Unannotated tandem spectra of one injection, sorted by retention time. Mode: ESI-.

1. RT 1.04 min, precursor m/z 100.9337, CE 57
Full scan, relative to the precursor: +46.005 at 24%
mz,intensity
99.9028,1
99.9258,100
100.9260,10
100.9336,3

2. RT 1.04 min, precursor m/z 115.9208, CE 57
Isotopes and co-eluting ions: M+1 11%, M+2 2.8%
mz,intensity
63.0546,9
84.9858,13
99.9257,100
115.9199,13

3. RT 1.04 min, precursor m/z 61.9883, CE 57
mz,intensity
61.9883,100

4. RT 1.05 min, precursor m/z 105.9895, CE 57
mz,intensity
50.5412,2
59.9964,100
60.6843,2
71.0442,2
72.1930,2
76.7076,2
105.9893,9

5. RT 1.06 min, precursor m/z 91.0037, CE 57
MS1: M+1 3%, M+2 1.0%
mz,intensity
55.4530,100
64.9041,77

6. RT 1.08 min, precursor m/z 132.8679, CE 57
mz,intensity
132.8441,1
132.8679,100
132.8974,2

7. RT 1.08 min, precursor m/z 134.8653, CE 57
mz,intensity
93.0343,1
102.0038,1
134.8654,100

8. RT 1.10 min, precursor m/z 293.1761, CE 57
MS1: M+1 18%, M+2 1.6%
mz,intensity
71.0138,7
96.9601,14
148.0531,16
192.1157,7
205.1229,8
220.1469,43
221.1547,97
236.1054,100
264.9140,9
293.1766,51

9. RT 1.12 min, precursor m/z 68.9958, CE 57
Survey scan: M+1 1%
mz,intensity
68.9958,100

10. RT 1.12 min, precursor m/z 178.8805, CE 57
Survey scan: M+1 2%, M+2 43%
mz,intensity
57.9755,100
114.9363,46
178.8804,82

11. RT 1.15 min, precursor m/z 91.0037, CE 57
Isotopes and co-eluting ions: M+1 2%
mz,intensity
66.0988,77
70.2200,76
87.6872,100

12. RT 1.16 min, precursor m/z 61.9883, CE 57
mz,intensity
61.9883,100

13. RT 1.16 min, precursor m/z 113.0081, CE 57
mz,intensity
68.9958,100

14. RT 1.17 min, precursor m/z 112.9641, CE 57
mz,intensity
68.9957,100

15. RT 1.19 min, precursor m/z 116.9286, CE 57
mz,intensity
73.0295,19
99.0086,1
99.9259,72
100.9262,3
116.9286,100

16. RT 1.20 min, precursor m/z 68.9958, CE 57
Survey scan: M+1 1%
mz,intensity
68.9958,100

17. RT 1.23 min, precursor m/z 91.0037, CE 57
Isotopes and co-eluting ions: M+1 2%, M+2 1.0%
mz,intensity
70.2629,100
79.2245,95

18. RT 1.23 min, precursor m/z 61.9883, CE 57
mz,intensity
61.9883,100

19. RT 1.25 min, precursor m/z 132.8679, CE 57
mz,intensity
56.0129,1
71.6812,1
125.4322,1
132.8679,100

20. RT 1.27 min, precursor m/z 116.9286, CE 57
mz,intensity
73.0296,17
99.0089,1
99.9259,62
100.9261,2
116.9286,100

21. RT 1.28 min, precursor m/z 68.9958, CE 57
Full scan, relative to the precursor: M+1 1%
mz,intensity
68.9958,100

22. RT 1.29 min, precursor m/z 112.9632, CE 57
mz,intensity
68.9958,100

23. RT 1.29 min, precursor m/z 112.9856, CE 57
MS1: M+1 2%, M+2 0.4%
mz,intensity
68.9958,100
112.9861,3

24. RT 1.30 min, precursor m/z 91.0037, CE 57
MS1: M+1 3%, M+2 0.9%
mz,intensity
51.5622,100
59.7758,87
62.3045,96
65.1537,85

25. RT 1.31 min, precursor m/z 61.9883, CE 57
mz,intensity
61.9883,100

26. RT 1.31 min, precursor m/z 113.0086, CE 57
mz,intensity
68.9958,100

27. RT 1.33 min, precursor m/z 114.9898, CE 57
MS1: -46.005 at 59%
mz,intensity
68.9957,100
69.9990,4
72.0457,5
81.0828,2
97.9315,7
98.0247,6
99.9257,3
114.9897,4

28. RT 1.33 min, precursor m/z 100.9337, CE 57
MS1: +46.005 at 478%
mz,intensity
99.9258,100
100.9257,4
100.9458,5
100.9610,3

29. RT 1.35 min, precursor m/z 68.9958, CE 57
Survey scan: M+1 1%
mz,intensity
68.9958,100

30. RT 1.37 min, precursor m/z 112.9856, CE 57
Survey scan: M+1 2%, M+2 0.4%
mz,intensity
68.9958,100
112.9854,3

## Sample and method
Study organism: Eggerthella lenta
Mass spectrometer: Thermo Q Exactive HF hybrid Orbitrap
Sample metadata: time: 56; sample: R_c_TP4i_3; arg group: R
Data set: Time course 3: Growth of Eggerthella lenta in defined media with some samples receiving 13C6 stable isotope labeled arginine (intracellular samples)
